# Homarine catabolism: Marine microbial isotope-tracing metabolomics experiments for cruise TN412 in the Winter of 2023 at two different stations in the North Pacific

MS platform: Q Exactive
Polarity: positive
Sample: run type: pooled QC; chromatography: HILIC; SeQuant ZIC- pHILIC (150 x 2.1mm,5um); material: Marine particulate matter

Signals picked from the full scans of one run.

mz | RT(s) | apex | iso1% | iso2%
158.027 | 3 | 9.9e6 | 6 | 4
141.000 | 3 | 3.1e6 | 7 | 5
91.055 | 3 | 1.7e6 | - | -
95.050 | 3 | 1.5e6 | - | -
77.039 | 3 | 1.2e6 | 9 | -
139.112 | 3 | 4.3e5 | - | -
74.061 | 5 | 7.2e6 | - | -
231.116 | 5 | 4.6e6 | 10 | 4
60.045 | 5 | 2.3e6 | - | -
76.040 | 5 | 1.5e6 | - | -
212.074 | 5 | 7.8e5 | - | -
102.055 | 5 | 7.0e5 | - | -
70.066 | 5 | 6.2e5 | - | -
86.061 | 5 | 5.3e5 | - | -
61.040 | 5 | 4.6e5 | - | -
84.045 | 5 | 4.0e5 | - | -
72.045 | 5 | 3.9e5 | - | -
62.982 | 7 | 6.1e6 | - | -
88.076 | 7 | 2.1e6 | - | -
72.081 | 7 | 7.8e5 | - | -
259.148 | 7 | 6.6e5 | 13 | -
113.108 | 7 | 6.2e5 | - | -
100.113 | 7 | 5.6e5 | - | -
212.936 | 7 | 4.7e5 | - | -
236.072 | 7 | 4.5e5 | - | -
128.954 | 8 | 4.7e7 | 1 | 1
74.097 | 8 | 7.5e6 | 5 | -
234.918 | 8 | 7.5e6 | - | -
168.946 | 8 | 4.7e6 | - | -
274.910 | 8 | 4.2e6 | - | -
340.882 | 8 | 1.4e6 | - | -
118.065 | 8 | 1.4e6 | 9 | -
318.900 | 8 | 1.0e6 | - | -
296.918 | 8 | 1.0e6 | - | -
324.077 | 8 | 9.3e5 | - | -
102.128 | 8 | 8.2e5 | - | -
115.123 | 8 | 6.6e5 | - | -
380.875 | 8 | 6.5e5 | - | -
284.197 | 8 | 5.6e5 | 17 | -
402.882 | 8 | 4.9e5 | - | -
464.883 | 8 | 4.6e5 | - | -
252.928 | 8 | 3.8e5 | - | -
486.865 | 8 | 3.7e5 | - | -
367.094 | 9 | 5.5e5 | - | -
380.900 | 9 | 4.8e5 | - | -
446.846 | 9 | 3.9e5 | - | -
309.041 | 10 | 6.2e5 | - | -
341.104 | 12 | 1.3e6 | - | -
296.046 | 15 | 9.9e6 | - | -
269.035 | 24 | 1.2e6 | - | -
297.050 | 24 | 3.8e5 | - | -
98.072 | 29 | 8.0e5 | - | -
73.077 | 29 | 6.3e5 | - | -
112.087 | 29 | 4.4e5 | - | -
83.061 | 34 | 6.9e5 | - | -
88.076 | 39 | 4.8e5 | - | -
88.076 | 46 | 4.8e5 | - | -
92.037 | 63 | 1.0e6 | - | -
96.089 | 66 | 3.8e5 | - | -
568.296 | 76 | 7.1e5 | 34 | 6
98.072 | 79 | 2.1e6 | 4 | -
243.183 | 79 | 9.6e5 | 28 | -
73.077 | 79 | 7.7e5 | - | -
101.071 | 79 | 5.6e5 | - | -
112.087 | 79 | 5.0e5 | - | -
85.077 | 79 | 3.7e5 | - | -
432.238 | 83 | 6.4e5 | - | -
104.071 | 84 | 4.9e5 | - | -
320.170 | 87 | 1.2e6 | 13 | -
404.207 | 87 | 6.6e5 | 24 | 16
387.180 | 88 | 6.2e5 | 24 | 6
73.077 | 90 | 4.0e5 | - | -
217.107 | 96 | 4.1e5 | 13 | -
249.133 | 97 | 1.1e6 | 12 | -
274.274 | 97 | 9.4e5 | 21 | 2
99.045 | 97 | 7.2e5 | 4 | -
266.160 | 98 | 1.2e6 | 12 | -
98.985 | 98 | 3.8e5 | - | -
163.133 | 99 | 1.2e6 | 10 | -
468.244 | 99 | 1.2e6 | 20 | 5
198.185 | 102 | 1.0e6 | 14 | -
338.181 | 108 | 3.6e6 | 15 | 2
290.269 | 108 | 8.1e5 | - | -
104.071 | 108 | 5.8e5 | - | -
267.144 | 111 | 5.7e5 | 12 | -
284.170 | 111 | 5.7e5 | 15 | -
344.228 | 111 | 5.1e5 | 15 | -
300.202 | 115 | 4.6e5 | 12 | -
397.912 | 116 | 9.4e5 | 6 | 95
188.958 | 116 | 6.8e5 | - | -
190.957 | 116 | 6.3e5 | - | -
147.931 | 117 | 4.1e5 | - | -
289.248 | 119 | 3.8e5 | - | -
226.180 | 120 | 1.8e6 | 15 | -
244.191 | 120 | 1.3e6 | 15 | -
239.149 | 121 | 9.2e5 | 14 | -
100.076 | 122 | 1.0e6 | 5 | -
135.102 | 124 | 4.4e5 | - | -
152.128 | 124 | 4.4e5 | - | -
85.077 | 126 | 7.5e5 | - | -
98.072 | 126 | 6.9e5 | - | -
114.092 | 127 | 7.9e6 | 6 | -
195.123 | 128 | 2.4e7 | 8 | 1
212.149 | 128 | 3.7e6 | 10 | 1
302.196 | 128 | 2.7e6 | 15 | -
240.181 | 128 | 9.5e5 | 15 | -
217.105 | 128 | 7.2e5 | 8 | -
133.086 | 128 | 6.6e5 | 9 | -
89.060 | 128 | 4.8e5 | - | -
177.112 | 128 | 4.6e5 | 11 | -
233.150 | 134 | 4.1e5 | 11 | -
202.180 | 135 | 1.2e7 | 12 | -
227.175 | 135 | 1.2e6 | 13 | -
126.055 | 135 | 5.3e5 | - | -
151.097 | 137 | 3.5e6 | 6 | 1
168.123 | 137 | 1.4e6 | 7 | 3
89.060 | 137 | 3.9e5 | - | -
239.139 | 138 | 2.4e6 | 12 | -
247.167 | 138 | 1.7e6 | 13 | -
124.087 | 138 | 1.1e6 | 5 | -
100.076 | 138 | 5.1e5 | - | -
229.107 | 138 | 5.0e5 | - | -
284.197 | 138 | 4.4e5 | 13 | -
206.139 | 139 | 4.6e5 | - | -
280.175 | 140 | 4.5e5 | 14 | -
217.107 | 141 | 2.1e6 | 13 | -
252.144 | 141 | 8.9e5 | 9 | -
173.081 | 141 | 8.8e5 | 8 | -
235.118 | 141 | 8.2e5 | 10 | -
123.041 | 142 | 4.5e5 | 15 | -
74.097 | 146 | 8.5e5 | - | -
284.170 | 149 | 5.5e5 | 12 | -
88.076 | 149 | 3.7e5 | - | -
96.045 | 153 | 1.0e6 | 5 | -
98.072 | 153 | 1.0e6 | - | -
73.077 | 153 | 8.3e5 | - | -
123.055 | 166 | 1.8e6 | 7 | -
144.982 | 178 | 6.3e5 | 5 | 48
74.097 | 179 | 7.9e5 | - | -
130.086 | 189 | 2.1e6 | - | -
148.097 | 189 | 1.6e6 | 7 | -
98.072 | 190 | 1.4e6 | 3 | -
112.087 | 190 | 1.0e6 | - | -
97.076 | 190 | 7.1e5 | - | -
122.071 | 190 | 5.9e5 | - | -
110.072 | 190 | 5.9e5 | - | -
137.082 | 190 | 5.4e5 | - | -
140.082 | 190 | 3.7e5 | - | -
74.097 | 196 | 8.1e5 | - | -
128.954 | 199 | 8.8e5 | - | -
217.107 | 200 | 4.5e5 | 13 | -
134.081 | 215 | 5.3e5 | - | -
98.072 | 217 | 1.1e6 | - | -
73.077 | 217 | 7.2e5 | - | -
101.071 | 217 | 5.1e5 | - | -
112.087 | 217 | 4.9e5 | - | -
140.082 | 217 | 3.9e5 | - | -
284.170 | 221 | 3.8e5 | 14 | -
150.113 | 237 | 1.3e6 | 6 | -
112.112 | 249 | 5.3e7 | - | -
121.040 | 249 | 7.4e5 | - | -
96.089 | 249 | 3.8e5 | - | -
139.050 | 250 | 5.3e5 | - | -
128.954 | 259 | 6.1e5 | - | -
88.076 | 260 | 4.4e5 | 5 | -
85.077 | 279 | 4.0e5 | - | -
73.077 | 283 | 4.0e5 | - | -
74.097 | 286 | 8.3e5 | - | -
124.039 | 289 | 6.2e5 | - | -
98.072 | 291 | 6.6e5 | 5 | -
112.087 | 291 | 4.6e5 | - | -
96.089 | 302 | 3.9e5 | - | -
250.988 | 308 | 1.1e7 | - | -
268.104 | 308 | 1.3e6 | 12 | -
338.342 | 308 | 1.2e6 | - | -
128.954 | 308 | 6.2e5 | - | -
112.087 | 311 | 6.5e5 | - | -
122.071 | 311 | 4.7e5 | - | -
97.077 | 311 | 4.7e5 | - | -
110.072 | 311 | 3.8e5 | - | -
128.954 | 313 | 5.6e5 | - | -
272.970 | 313 | 4.4e5 | - | -
265.003 | 319 | 7.2e5 | - | -
136.062 | 320 | 4.0e6 | 6 | 2
128.954 | 335 | 5.5e5 | - | -
98.072 | 337 | 5.4e6 | - | -
112.087 | 337 | 4.9e6 | - | -
73.077 | 337 | 4.5e6 | - | -
97.076 | 337 | 3.0e6 | - | -
101.071 | 337 | 2.9e6 | - | -
122.071 | 337 | 2.2e6 | - | -
140.082 | 337 | 2.1e6 | - | -
137.082 | 337 | 2.0e6 | - | -
110.072 | 337 | 2.0e6 | - | -
124.087 | 337 | 1.9e6 | 6 | -
151.098 | 337 | 1.6e6 | - | -
136.087 | 337 | 1.5e6 | - | -
154.097 | 337 | 1.1e6 | - | -
179.093 | 337 | 1.1e6 | - | -
83.061 | 337 | 1.0e6 | 6 | -
163.098 | 337 | 1.0e6 | - | -
84.056 | 337 | 9.6e5 | - | -
149.082 | 337 | 9.2e5 | - | -
95.061 | 337 | 9.2e5 | - | -
125.082 | 337 | 8.8e5 | - | -
164.093 | 337 | 7.6e5 | - | -
85.077 | 337 | 7.5e5 | - | -
125.071 | 337 | 7.0e5 | - | -
102.067 | 337 | 6.9e5 | - | -
190.108 | 337 | 6.9e5 | - | -
126.066 | 337 | 6.8e5 | - | -
111.092 | 337 | 6.7e5 | - | -
152.082 | 337 | 6.7e5 | - | -
113.071 | 337 | 6.4e5 | - | -
139.098 | 337 | 6.3e5 | - | -
99.056 | 337 | 5.7e5 | - | -
166.098 | 337 | 5.6e5 | - | -
117.066 | 337 | 5.1e5 | - | -
165.114 | 337 | 5.1e5 | - | -
148.087 | 337 | 4.9e5 | - | -
128.082 | 337 | 4.9e5 | - | -
207.124 | 337 | 4.8e5 | - | -
138.066 | 337 | 4.8e5 | - | -
108.056 | 337 | 4.7e5 | - | -
232.119 | 337 | 4.7e5 | - | -
127.087 | 337 | 4.3e5 | - | -
115.087 | 337 | 4.1e5 | - | -
109.076 | 337 | 4.1e5 | - | -
114.066 | 337 | 4.0e5 | - | -
138.103 | 337 | 3.8e5 | - | -
112.087 | 353 | 4.1e5 | - | -
276.196 | 363 | 9.5e5 | 21 | 3
85.077 | 363 | 4.7e5 | - | -
268.014 | 363 | 7.8e5 | - | -
154.053 | 363 | 6.0e5 | - | -
144.069 | 365 | 7.5e5 | - | -
134.118 | 368 | 6.1e5 | - | -
113.116 | 369 | 4.2e6 | - | -
95.086 | 374 | 4.9e6 | 8 | -
128.954 | 376 | 4.5e5 | - | -
143.065 | 379 | 9.0e5 | - | -
146.075 | 380 | 4.2e7 | 0 | -
145.072 | 380 | 1.1e7 | - | -
138.055 | 380 | 7.9e6 | - | -
144.069 | 380 | 2.6e6 | - | -
144.075 | 380 | 8.4e5 | - | -
74.097 | 380 | 7.0e5 | - | -
128.954 | 380 | 5.5e5 | - | -
145.078 | 383 | 3.0e6 | - | -
143.065 | 383 | 8.5e5 | - | -
139.058 | 383 | 6.4e5 | - | -
98.072 | 389 | 1.2e6 | - | -
73.077 | 389 | 1.0e6 | - | -
101.071 | 389 | 5.0e5 | - | -
112.087 | 389 | 4.8e5 | 11 | -
247.167 | 390 | 4.8e5 | - | -
61.040 | 394 | 2.3e6 | 2 | -
239.139 | 395 | 1.1e6 | - | -
128.954 | 401 | 4.5e5 | - | -
120.081 | 407 | 3.8e5 | 15 | -
166.086 | 408 | 4.2e5 | 12 | -
120.102 | 426 | 4.0e5 | - | -
137.046 | 436 | 1.3e6 | 7 | -
112.051 | 441 | 6.9e5 | - | -
150.113 | 442 | 6.5e5 | 8 | -
144.102 | 444 | 1.2e6 | 8 | -
62.061 | 445 | 4.6e5 | - | -
88.076 | 445 | 3.8e5 | - | -
234.077 | 447 | 9.3e5 | 9 | -
132.102 | 450 | 2.4e6 | - | -
127.073 | 451 | 1.3e6 | 3 | -
184.064 | 453 | 3.8e5 | 9 | 6
76.076 | 454 | 6.0e6 | 4 | -
157.097 | 459 | 4.2e5 | - | -
112.051 | 460 | 2.5e6 | 5 | 3
98.072 | 462 | 3.0e6 | - | -
112.087 | 462 | 2.3e6 | - | -
73.077 | 462 | 2.1e6 | - | -
101.071 | 462 | 1.3e6 | - | -
97.076 | 462 | 1.1e6 | - | -
110.072 | 462 | 1.0e6 | - | -
140.082 | 462 | 1.0e6 | - | -
122.071 | 462 | 9.8e5 | - | -
137.082 | 462 | 9.3e5 | - | -
151.098 | 462 | 6.7e5 | - | -
136.087 | 462 | 5.8e5 | - | -
123.067 | 462 | 5.8e5 | - | -
154.097 | 462 | 5.4e5 | - | -
95.061 | 462 | 4.9e5 | - | -
84.056 | 462 | 4.6e5 | - | -
149.082 | 462 | 4.5e5 | - | -
126.066 | 462 | 4.2e5 | - | -
102.067 | 462 | 4.1e5 | - | -
163.098 | 462 | 4.0e5 | - | -
125.082 | 462 | 3.7e5 | - | -
74.097 | 468 | 9.0e5 | - | -
179.005 | 476 | 4.0e5 | - | -
62.061 | 480 | 5.1e5 | - | -
92.037 | 484 | 7.4e5 | - | -
118.086 | 485 | 7.4e7 | 6 | -
124.100 | 485 | 2.1e6 | - | -
119.084 | 485 | 6.0e5 | 13 | -
123.097 | 485 | 4.6e5 | - | -
171.113 | 493 | 2.2e6 | - | -
98.072 | 495 | 2.7e6 | 4 | -
73.077 | 495 | 2.2e6 | - | -
112.087 | 495 | 1.9e6 | - | -
140.082 | 495 | 1.0e6 | - | -
97.076 | 495 | 9.3e5 | - | -
110.072 | 495 | 9.0e5 | - | -
137.082 | 495 | 9.0e5 | - | -
122.071 | 495 | 8.4e5 | - | -
151.098 | 495 | 6.3e5 | - | -
102.067 | 495 | 5.2e5 | - | -
136.087 | 495 | 5.0e5 | - | -
84.056 | 495 | 4.8e5 | - | -
154.097 | 495 | 4.7e5 | - | -
126.066 | 495 | 4.1e5 | - | -
85.077 | 495 | 4.0e5 | - | -
73.077 | 502 | 7.2e5 | - | -
112.087 | 502 | 5.6e5 | - | -
101.071 | 502 | 5.0e5 | - | -
110.072 | 502 | 3.8e5 | - | -
62.061 | 507 | 5.6e5 | - | -
125.038 | 508 | 4.5e5 | - | -
98.072 | 510 | 2.8e6 | 4 | -
73.077 | 510 | 2.0e6 | - | -
112.087 | 510 | 1.9e6 | - | -
101.071 | 510 | 1.2e6 | - | -
110.072 | 510 | 9.5e5 | - | -
97.076 | 510 | 9.3e5 | - | -
140.082 | 510 | 9.2e5 | - | -
137.082 | 510 | 8.7e5 | - | -
122.071 | 510 | 7.4e5 | - | -
151.098 | 510 | 5.2e5 | - | -
136.087 | 510 | 4.9e5 | - | -
123.067 | 510 | 4.6e5 | - | -
102.067 | 510 | 4.4e5 | - | -
84.056 | 510 | 4.4e5 | - | -
126.066 | 510 | 4.1e5 | - | -
141.031 | 512 | 4.6e5 | - | -
158.154 | 515 | 4.3e5 | - | -
138.055 | 516 | 1.7e6 | 7 | -
73.077 | 521 | 1.5e6 | - | -
112.087 | 521 | 1.3e6 | - | -
101.071 | 521 | 9.8e5 | - | -
140.082 | 521 | 7.7e5 | - | -
110.072 | 521 | 7.5e5 | - | -
137.082 | 521 | 6.8e5 | - | -
97.076 | 521 | 6.6e5 | - | -
122.071 | 521 | 5.8e5 | - | -
123.067 | 521 | 4.0e5 | - | -
82.014 | 522 | 3.8e5 | - | -
213.099 | 523 | 1.1e6 | - | -
190.107 | 523 | 5.6e5 | - | -
125.038 | 524 | 6.1e5 | - | -
73.077 | 526 | 4.1e6 | - | -
98.072 | 526 | 3.7e6 | 4 | -
112.087 | 526 | 2.3e6 | 6 | -
101.071 | 526 | 2.2e6 | - | -
97.076 | 526 | 1.2e6 | - | -
140.082 | 526 | 1.2e6 | - | -
110.072 | 526 | 1.0e6 | - | -
137.082 | 526 | 9.2e5 | - | -
102.067 | 526 | 8.4e5 | - | -
84.056 | 526 | 6.5e5 | - | -
151.098 | 526 | 5.9e5 | - | -
154.098 | 526 | 5.4e5 | - | -
126.066 | 526 | 4.9e5 | - | -
136.087 | 526 | 4.8e5 | - | -
117.066 | 526 | 4.7e5 | - | -
155.093 | 526 | 4.6e5 | - | -
113.071 | 526 | 4.6e5 | - | -
179.093 | 526 | 4.6e5 | - | -
85.077 | 526 | 4.4e5 | - | -
125.082 | 526 | 4.2e5 | - | -
149.082 | 526 | 4.0e5 | - | -
75.056 | 526 | 3.9e5 | - | -
141.077 | 526 | 3.8e5 | - | -
170.092 | 526 | 3.7e5 | - | -
94.046 | 529 | 4.7e5 | - | -
122.071 | 530 | 7.7e5 | - | -
123.067 | 530 | 5.8e5 | - | -
95.061 | 530 | 4.5e5 | - | -
99.067 | 530 | 4.1e5 | - | -
163.098 | 530 | 3.9e5 | - | -
212.095 | 532 | 1.5e7 | - | -
162.113 | 539 | 2.8e6 | 9 | -
174.039 | 542 | 8.9e5 | 5 | -
153.054 | 542 | 3.8e5 | 11 | -
152.057 | 543 | 7.8e6 | 6 | 1
104.071 | 546 | 2.8e6 | - | -
236.149 | 546 | 1.5e6 | 13 | 2
148.097 | 546 | 1.0e6 | 9 | -
94.046 | 547 | 5.1e5 | - | -
73.077 | 549 | 1.4e6 | - | -
101.071 | 549 | 8.2e5 | - | -
121.032 | 550 | 5.2e6 | 5 | 5
139.050 | 550 | 1.4e6 | 9 | -
165.058 | 550 | 1.3e6 | - | -
